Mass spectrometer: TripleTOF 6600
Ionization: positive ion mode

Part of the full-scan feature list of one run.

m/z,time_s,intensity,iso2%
591.269,479,2.2e3,-
591.520,479,2.2e3,-
659.749,479,2.1e3,-
517.817,479,1.9e3,-
769.055,479,1.9e3,-
521.611,479,1.9e3,-
516.815,479,1.8e3,-
521.811,479,1.8e3,-
524.806,479,1.8e3,-
465.029,479,1.8e3,-
659.500,479,1.7e3,-
655.257,479,1.7e3,-
1142.589,479,1.6e3,-
645.520,479,1.6e3,-
511.625,479,1.6e3,-
525.212,479,1.6e3,-
510.625,479,1.5e3,-
525.006,479,1.5e3,-
774.715,479,1.5e3,-
524.605,479,1.5e3,-
521.411,479,1.4e3,-
582.029,479,1.3e3,-
873.344,479,1.3e3,-
522.011,479,1.3e3,-
645.270,479,1.2e3,-
518.815,479,1.1e3,-
659.250,479,1.1e3,-
840.743,479,1.1e3,-
880.999,479,1.1e3,-
587.022,479,1.1e3,-
767.060,480,5.3e3,-
454.779,480,4.3e3,-
585.280,480,2.4e3,-
465.230,480,2.1e3,-
575.797,480,2.1e3,-
465.431,480,1.6e3,-
575.547,480,1.4e3,-
804.362,480,1.4e3,-
732.696,481,1.1e3,-
746.866,482,6.3e3,-
862.050,482,1.8e3,-
629.821,482,1.6e3,-
814.419,482,1.4e3,-
752.024,483,1.3e3,-
881.729,485,2.3e3,-
541.914,486,7.5e3,-
533.755,486,7.5e3,-
804.884,486,7.0e3,-
720.364,486,7.0e3,-
406.939,486,4.9e3,-
812.871,486,3.8e3,-
398.949,486,3.7e3,-
398.443,486,3.6e3,-
407.190,486,3.6e3,-
399.450,486,3.4e3,-
807.891,486,3.1e3,-
399.202,486,3.0e3,-
398.694,486,2.8e3,-
399.701,486,2.5e3,-
815.434,486,2.4e3,-
554.898,486,2.3e3,-
549.574,486,2.2e3,-
533.259,486,2.0e3,-
403.699,486,2.0e3,-
406.688,486,1.8e3,-
815.877,486,1.8e3,-
402.436,486,1.6e3,-
560.219,486,1.5e3,-
544.746,486,1.5e3,-
670.828,486,1.4e3,-
544.251,486,1.4e3,-
402.687,486,1.3e3,-
368.821,486,1.3e3,-
541.248,486,1.3e3,-
412.432,486,1.3e3,-
554.563,486,1.3e3,-
394.948,486,1.3e3,-
412.683,486,1.1e3,-
416.426,486,1.1e3,-
691.335,487,4.5e3,-
671.338,487,2.5e3,-
812.370,487,2.3e3,-
818.882,487,1.9e3,-
669.353,487,8.9e3,-
335.178,487,6.7e3,-
417.210,487,6.2e3,-
132.100,487,5.5e3,-
328.633,487,5.2e3,-
315.185,487,5.1e3,-
336.171,487,4.8e3,-
728.888,487,3.9e3,-
706.420,487,3.9e3,-
292.640,487,3.3e3,-
486.261,487,2.4e3,-
498.266,487,1.9e3,-
685.319,487,1.8e3,17
488.282,487,1.7e3,-
399.256,487,1.6e3,-
268.163,487,1.3e3,-
950.706,488,8.0e3,-
950.457,488,7.2e3,-
770.364,488,6.9e3,-
351.150,488,6.9e3,-
770.163,488,6.6e3,-
223.108,488,6.3e3,-
770.564,488,5.0e3,-
950.205,488,4.1e3,-
769.962,488,3.2e3,21
770.764,488,3.1e3,-
634.141,488,3.0e3,-
633.974,488,2.9e3,-
229.112,488,2.9e3,-
766.965,488,2.1e3,-
767.370,488,2.1e3,-
767.165,488,2.1e3,-
768.358,488,2.1e3,-
962.701,488,1.7e3,-
768.157,488,1.6e3,-
962.452,488,1.6e3,-
771.157,488,1.6e3,-
765.164,488,1.5e3,-
771.354,488,1.5e3,-
640.298,488,1.4e3,-
765.363,488,1.4e3,-
633.806,488,1.4e3,-
763.763,488,1.3e3,-
328.129,488,1.3e3,-
763.564,488,1.2e3,-
764.963,488,1.1e3,-
771.552,488,1.1e3,-
768.559,488,1.1e3,-
641.968,488,1.1e3,-
637.803,488,1.1e3,-
640.465,489,1.4e3,-
763.965,489,1.1e3,-
767.564,489,1.1e3,-
766.762,489,1.1e3,-
756.052,489,1.0e3,-
613.260,490,2.2e3,-
603.773,490,1.7e3,-
613.010,490,1.4e3,-
617.256,490,1.3e3,-
617.003,490,1.1e3,-
603.525,490,1.1e3,-
762.391,492,5.4e3,-
728.847,492,3.2e3,-
728.596,492,2.1e3,-
738.339,492,1.8e3,-
983.781,492,1.4e3,-
738.086,492,1.1e3,-
572.045,492,1.0e3,-
738.589,492,1.6e3,-
767.721,492,1.3e3,-
631.616,493,3.4e3,-
946.919,493,2.3e3,-
810.870,493,1.7e3,-
681.336,496,3.2e3,-
777.378,496,1.7e3,-
777.629,496,1.4e3,-
1021.501,496,1.1e3,-
181.024,497,7.9e3,-
600.295,497,1.2e3,-
712.404,497,1.2e3,-
183.022,497,3.3e3,-
269.955,497,1.4e3,-
271.954,497,1.3e3,-
760.390,499,9.4e3,-
1013.517,499,9.0e3,-
766.135,499,4.3e3,-
766.386,499,4.1e3,-
770.129,499,3.7e3,-
616.303,499,3.1e3,-
616.503,499,2.7e3,-
765.885,499,2.6e3,-
774.122,499,2.6e3,-
769.876,499,2.3e3,-
768.638,499,2.2e3,-
773.869,499,2.1e3,-
616.104,499,1.9e3,-
619.497,499,1.9e3,-
619.298,499,1.6e3,-
580.896,499,1.6e3,-
616.704,499,1.6e3,-
772.635,499,1.5e3,-
768.387,499,1.5e3,-
581.095,499,1.4e3,-
619.699,499,1.4e3,-
616.904,499,1.4e3,-
484.247,499,1.4e3,-
613.307,499,1.3e3,-
619.898,499,1.3e3,-
772.885,499,1.2e3,-
613.507,499,1.2e3,-
580.694,499,1.1e3,-
764.384,499,1.0e3,-
1024.513,499,1.0e3,-
578.548,500,1.0e3,-
1050.481,502,1.0e4,26
525.743,502,9.7e3,-
875.423,502,7.6e3,17
494.757,502,7.0e3,-
533.726,502,6.6e3,-
353.817,502,6.0e3,-
1018.978,502,5.9e3,-
479.220,502,5.7e3,-
513.501,502,5.2e3,-
513.249,502,5.0e3,-
526.740,502,4.1e3,-
686.982,502,4.0e3,-
519.730,502,4.0e3,-
361.476,502,3.9e3,-
541.710,502,3.9e3,-
762.339,502,3.8e3,12
519.479,502,3.7e3,-
1044.466,502,3.4e3,35
534.720,502,3.3e3,-
692.304,502,2.9e3,-
536.734,502,2.7e3,-
356.814,502,2.6e3,-
366.799,502,2.6e3,-
339.151,502,2.5e3,-
356.152,502,2.5e3,-
1065.565,502,2.4e3,-
528.222,502,2.4e3,-
549.194,502,2.3e3,-
353.486,502,2.2e3,-
1060.438,502,2.2e3,-
529.724,502,2.1e3,-
241.202,502,2.1e3,-
485.231,502,2.1e3,-
529.220,502,2.0e3,-
352.483,502,2.0e3,-
324.801,502,1.8e3,-
690.380,502,1.8e3,-
567.684,502,1.8e3,-
372.123,502,1.7e3,-
541.209,502,1.7e3,-
559.696,502,1.6e3,-
338.482,502,1.5e3,-
438.217,502,1.5e3,-
366.464,502,1.5e3,-
502.193,502,1.5e3,-
1026.495,502,1.4e3,-
487.206,502,1.4e3,-
471.231,502,1.3e3,-
371.790,502,1.2e3,-
706.343,502,1.2e3,-
557.178,502,1.2e3,-
404.173,502,1.2e3,-
697.298,502,1.2e3,-
205.084,502,1.1e3,-
450.708,502,1.1e3,-
729.319,502,7.0e3,15
367.161,502,6.3e3,-
365.164,502,5.3e3,-
523.474,502,1.2e3,-
532.273,504,3.9e3,-
940.438,504,1.4e3,-
543.262,504,1.4e3,-
643.641,505,1.0e3,-
181.024,506,8.0e3,-
269.956,506,1.7e3,-
271.954,506,1.5e3,-
786.404,506,1.1e3,-
183.022,507,3.4e3,-
783.880,507,2.7e3,-
636.327,507,1.2e3,-
940.640,507,1.1e3,-
316.175,508,6.8e3,-
318.173,508,6.4e3,-
335.148,508,2.2e3,-
293.172,508,1.8e3,-
663.330,508,1.3e3,-
635.334,508,1.1e3,-
613.606,509,1.5e3,-
919.903,509,1.4e3,-
776.631,509,1.3e3,-
755.878,510,1.1e3,-
759.719,510,1.0e3,-
690.813,511,8.6e3,-
698.796,511,6.3e3,-
471.522,511,5.8e3,-
476.845,511,5.6e3,-
706.779,511,5.2e3,-
466.861,511,3.9e3,-
476.511,511,3.5e3,-
621.247,511,3.2e3,-
714.764,511,3.2e3,-
466.197,511,3.1e3,-
463.531,511,3.0e3,-
716.412,511,2.7e3,-
828.685,511,2.5e3,-
481.834,511,2.4e3,-
828.436,511,2.4e3,-
701.803,511,2.0e3,-
693.292,511,2.0e3,-
462.530,511,2.0e3,-
908.394,511,1.8e3,-
709.785,511,1.8e3,-
706.278,511,1.7e3,-
714.263,511,1.7e3,-
580.740,511,1.7e3,-
666.743,511,1.6e3,-
863.075,511,1.6e3,-
717.770,511,1.5e3,-
586.292,511,1.5e3,-
659.825,511,1.4e3,-
828.185,511,1.4e3,-
353.894,511,1.4e3,-
722.250,511,1.2e3,-
725.757,511,1.1e3,-
1171.574,511,1.1e3,-
484.829,511,1.1e3,-
354.145,511,1.0e3,-
440.221,511,1.0e3,-
856.585,511,3.1e3,-
856.784,511,2.2e3,-
713.988,511,1.7e3,-
856.383,511,1.6e3,-
856.985,511,1.6e3,-
714.155,511,1.1e3,-
857.183,511,1.0e3,-
818.663,512,5.8e3,-
813.341,512,5.2e3,-
1103.556,512,4.5e3,-
748.689,512,2.4e3,-
694.788,512,2.0e3,-
822.006,512,2.0e3,-
823.654,512,1.9e3,-
614.747,512,1.5e3,-
610.755,512,1.1e3,-
683.789,513,6.2e3,-
743.367,513,4.2e3,-
562.021,513,4.0e3,-
561.769,513,3.8e3,-
801.406,513,2.3e3,-
566.013,513,1.9e3,-
801.660,513,1.9e3,-
565.761,513,1.9e3,-
468.845,513,1.7e3,-
754.013,513,1.6e3,-
558.274,513,1.5e3,-
685.787,513,1.5e3,-
614.499,513,1.4e3,-
615.498,513,1.4e3,-
816.678,513,1.4e3,-
624.236,513,1.4e3,-
623.988,513,1.4e3,-
627.730,513,1.2e3,-
810.671,513,1.2e3,-
558.525,513,1.2e3,-
562.520,513,1.2e3,-
627.979,513,1.1e3,-
618.242,513,1.1e3,-
623.737,513,1.1e3,-
618.492,513,1.1e3,-
345.664,513,1.0e3,-
697.342,514,4.3e3,-
1068.205,514,1.6e3,-
708.332,514,1.3e3,-
1068.539,514,1.3e3,-
477.880,514,1.2e3,-
801.908,514,1.0e3,-
917.096,517,3.5e3,-
269.956,517,1.7e3,-
271.954,517,1.5e3,-
688.577,517,1.3e3,-
689.322,517,1.3e3,-
531.265,518,1.6e3,-
641.834,519,8.1e3,-
652.825,519,2.0e3,-
440.874,519,1.9e3,-
533.264,519,1.3e3,-
718.280,521,5.8e3,-
461.552,521,5.1e3,-
774.288,521,5.0e3,-
713.804,521,4.9e3,-
492.173,521,4.5e3,-
887.372,521,4.1e3,15
609.355,521,4.1e3,-
487.183,521,3.6e3,-
721.787,521,3.5e3,-
682.818,521,3.5e3,-
729.771,521,3.1e3,-
491.837,521,2.8e3,-
724.381,521,2.3e3,-
496.273,521,2.3e3,-
609.286,521,2.1e3,-
659.262,521,1.9e3,-
478.859,521,1.9e3,-
1070.491,521,1.8e3,-
477.858,521,1.8e3,-
365.389,521,1.7e3,-
732.778,521,1.2e3,-
532.266,521,1.2e3,-
737.254,521,1.8e3,-
755.023,521,1.5e3,-
610.252,521,1.4e3,-
365.641,521,1.3e3,-
497.162,521,1.3e3,-
